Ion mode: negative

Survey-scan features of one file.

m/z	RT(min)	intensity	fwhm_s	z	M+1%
224.055	2.41	1.6e2	3	-	-
208.061	2.43	7.6e1	4	-	-
341.091	2.44	4.1e1	4	-	-
303.068	2.46	2.5e2	3	-	-
164.071	2.56	8.1e1	3	-	-
147.045	2.57	4.3e1	4	-	-
406.026	2.58	2.4e2	3	-	-
477.020	2.58	1.1e2	5	1	27
479.040	2.58	1.0e2	5	-	-
479.034	2.59	1.1e2	3	-	-
463.041	2.59	8.0e1	3	-	-
422.022	2.59	6.2e1	3	-	-
137.007	2.64	5.4e1	51	-	-
382.099	2.66	8.7e1	3	-	-
316.074	2.66	2.3e2	3	1	22
414.991	2.66	7.1e1	3	-	-
153.018	2.66	4.1e1	3	-	-
374.056	2.67	9.8e1	4	-	-
413.990	2.67	6.5e1	4	-	-
322.089	2.68	1.6e2	2	-	-
137.009	2.73	4.6e1	9	-	-
727.190	2.74	4.2e1	4	-	-
313.092	2.79	4.3e1	3	-	-
495.074	2.82	7.9e1	2	-	-
572.077	2.83	1.1e2	3	-	-
577.001	2.86	1.0e2	4	-	-
478.071	2.87	3.1e3	2	-	-
479.082	2.87	7.4e2	3	-	-
480.080	2.87	7.1e2	3	1	18
414.089	2.87	7.1e1	2	-	-
197.043	2.87	4.7e1	2	-	-
353.098	2.88	7.0e1	2	-	-
432.095	2.93	3.9e1	3	-	-
727.183	2.97	3.5e2	3	1	30
137.010	3.02	4.8e1	7	-	-
893.999	3.12	5.3e2	3	-	-
499.998	3.12	4.0e2	3	-	-
1316.067	3.12	2.7e2	3	1	74
865.054	3.12	2.1e2	2	-	-
843.085	3.12	1.9e2	3	-	-
863.067	3.12	1.8e2	3	-	-
424.036	3.12	1.5e2	3	1	18
879.047	3.12	1.3e2	3	-	-
814.053	3.12	9.5e1	2	-	-
1320.063	3.12	9.3e1	3	-	-
886.151	3.12	8.0e1	2	1	41
864.087	3.12	7.7e1	2	-	-
867.045	3.12	6.6e1	4	-	-
845.097	3.12	4.3e1	2	-	-
290.986	3.12	3.6e1	3	-	-
421.045	3.13	2.7e3	3	-	-
422.036	3.13	2.6e3	3	-	-
420.657	3.13	8.5e2	2	-	-
420.524	3.13	5.0e2	2	-	-
423.045	3.13	3.0e2	4	-	-
896.001	3.13	1.7e2	3	1	68
761.137	3.13	7.7e1	3	1	53
501.997	3.13	7.1e1	3	-	-
248.846	3.13	7.1e1	3	-	-
1321.042	3.13	4.5e1	2	-	-
1232.221	3.13	4.1e1	3	-	-
452.021	3.13	3.8e1	3	-	-
436.036	3.14	6.8e2	6	1	18
518.960	3.14	2.3e2	4	1	31
880.062	3.14	4.1e1	4	-	-
508.094	3.15	2.4e2	3	-	-
323.127	3.16	8.6e2	3	1	18
285.058	3.21	3.2e2	3	-	-
203.084	3.21	4.0e1	3	-	-
551.169	3.31	2.1e2	3	1	31
137.006	3.31	4.4e1	5	-	-
209.045	3.37	5.8e1	3	-	-
993.058	3.38	2.0e2	3	1	56
496.102	3.38	1.4e2	3	-	-
987.204	3.38	8.0e1	2	-	-
986.204	3.38	6.6e1	3	-	-
371.095	3.38	6.0e1	6	-	-
494.094	3.39	2.2e3	4	-	-
940.153	3.39	8.2e2	3	1	40
428.100	3.39	2.9e2	2	-	-
572.059	3.39	2.7e2	2	-	-
860.200	3.39	1.6e2	3	1	48
1444.138	3.39	1.1e2	3	-	-
964.110	3.39	9.3e1	3	-	-
1441.117	3.39	8.6e1	3	-	-
978.118	3.39	5.2e1	3	-	-
481.044	3.39	4.8e1	3	-	-
1092.039	3.39	4.2e1	3	-	-
447.683	3.40	1.3e3	3	-	-
815.146	3.40	9.2e2	3	1	34
895.103	3.40	7.3e2	3	1	44
450.042	3.40	4.2e2	2	-	-
527.005	3.40	4.0e2	3	-	-
917.085	3.40	2.0e2	3	1	36
1442.131	3.40	1.5e2	2	-	-
1397.076	3.40	1.5e2	2	1	73
927.093	3.40	1.3e2	2	-	-
290.983	3.40	1.2e2	3	-	-
259.013	3.40	9.2e1	4	-	-
898.121	3.40	8.1e1	3	-	-
545.019	3.40	7.3e1	3	-	-
248.845	3.40	7.2e1	3	-	-
529.004	3.40	6.9e1	3	-	-
274.987	3.40	5.5e1	3	-	-
1046.991	3.40	5.4e1	3	-	-
205.042	3.40	3.9e1	3	-	-
447.545	3.41	6.6e2	3	-	-
948.016	3.41	4.1e2	3	1	45
479.040	3.41	2.9e2	4	-	-
1024.157	3.41	1.4e2	3	1	54
259.009	3.41	1.1e2	5	-	-
933.059	3.41	1.0e2	3	1	43
445.034	3.41	1.0e2	4	-	-
951.014	3.41	7.2e1	4	1	50
946.021	3.41	3.7e1	3	-	-
463.044	3.42	1.4e2	5	1	21
420.036	3.42	7.1e1	5	-	-
597.932	3.42	5.0e1	3	-	-
545.965	3.42	1.7e2	5	-	-
517.974	3.42	4.1e1	4	-	-
451.044	3.43	2.3e2	4	1	22
223.059	3.44	2.3e2	3	-	-
137.010	3.44	8.4e1	14	-	-
769.195	3.44	4.4e1	3	-	-
901.251	3.48	8.4e1	2	1	36
551.169	3.48	3.8e1	3	-	-
160.038	3.51	6.0e1	3	-	-
388.070	3.52	1.5e2	2	-	-
755.196	3.56	1.2e2	3	-	-
683.246	3.69	5.4e1	2	-	-
508.096	3.70	1.1e2	3	-	-
137.009	3.72	4.3e1	5	-	-
739.195	3.75	3.2e3	3	1	33
771.187	3.75	6.1e2	3	1	33
838.127	3.75	1.3e2	2	-	-
839.124	3.75	1.3e2	3	-	-
1133.297	3.75	1.1e2	3	1	56
837.159	3.75	8.1e1	3	-	-
792.117	3.75	5.8e1	3	-	-
1085.292	3.75	1.6e2	2	-	-
775.180	3.75	3.7e1	3	-	-
443.993	3.76	1.0e2	3	-	-
137.007	3.76	4.8e1	17	-	-
358.999	3.77	3.7e1	3	-	-
434.050	3.80	1.5e3	4	-	-
435.061	3.80	3.1e2	3	-	-
436.055	3.80	3.0e2	3	1	18
450.049	3.81	5.9e2	3	1	17
422.052	3.81	5.0e2	3	-	-
552.175	3.82	8.1e1	4	-	-
386.108	3.84	1.2e3	3	-	-
247.057	3.84	4.4e2	4	-	-
387.118	3.84	2.8e2	4	-	-
190.023	3.84	2.7e2	3	-	-
871.149	3.84	2.5e2	3	1	42
1210.248	3.84	2.5e2	2	-	-
1212.269	3.84	1.1e2	2	-	-
248.064	3.84	7.1e1	3	-	-
822.145	3.84	4.6e1	2	-	-
861.109	3.84	4.0e1	4	-	-
484.023	3.84	3.6e1	3	-	-
824.134	3.85	5.4e2	3	-	-
530.030	3.85	3.9e2	5	-	-
531.034	3.85	2.6e2	5	1	24
551.168	3.85	2.4e2	5	-	-
206.053	3.85	1.9e2	3	1	19
325.091	3.85	1.5e2	4	1	17
164.046	3.85	1.4e2	3	-	-
501.075	3.85	9.3e1	3	-	-
769.203	3.85	9.2e1	3	1	47
826.148	3.85	9.0e1	4	-	-
295.082	3.85	7.7e1	3	-	-
795.187	3.85	7.6e1	3	-	-
221.077	3.85	5.6e1	2	-	-
116.927	3.85	4.7e1	7	-	-
224.061	3.86	1.2e2	4	-	-
473.083	3.86	7.5e1	4	-	-
593.144	3.88	1.6e2	2	1	29
232.071	3.89	1.8e2	4	-	-
233.066	3.90	1.0e2	3	-	-
755.196	3.90	4.9e1	4	-	-
477.045	3.93	2.8e3	4	-	-
478.056	3.93	7.4e2	3	-	-
479.057	3.93	5.5e2	3	1	14
493.053	3.93	1.1e2	3	-	-
575.973	3.93	9.5e1	3	-	-
525.031	3.93	4.9e1	5	-	-
510.049	3.93	4.3e1	2	-	-
511.045	3.94	4.2e1	4	-	-
506.109	3.95	1.1e2	4	-	-
389.120	3.96	2.5e2	3	1	27
551.172	3.97	1.4e2	3	-	-
341.095	3.97	6.0e1	5	-	-
247.057	3.97	1.3e2	4	1	29
385.101	3.98	1.7e3	3	-	-
205.047	3.98	4.5e2	3	1	11
386.113	3.98	4.4e2	3	1	19
223.058	3.98	3.7e2	3	1	18
190.025	3.98	7.5e1	3	-	-
164.044	3.98	5.5e1	3	-	-
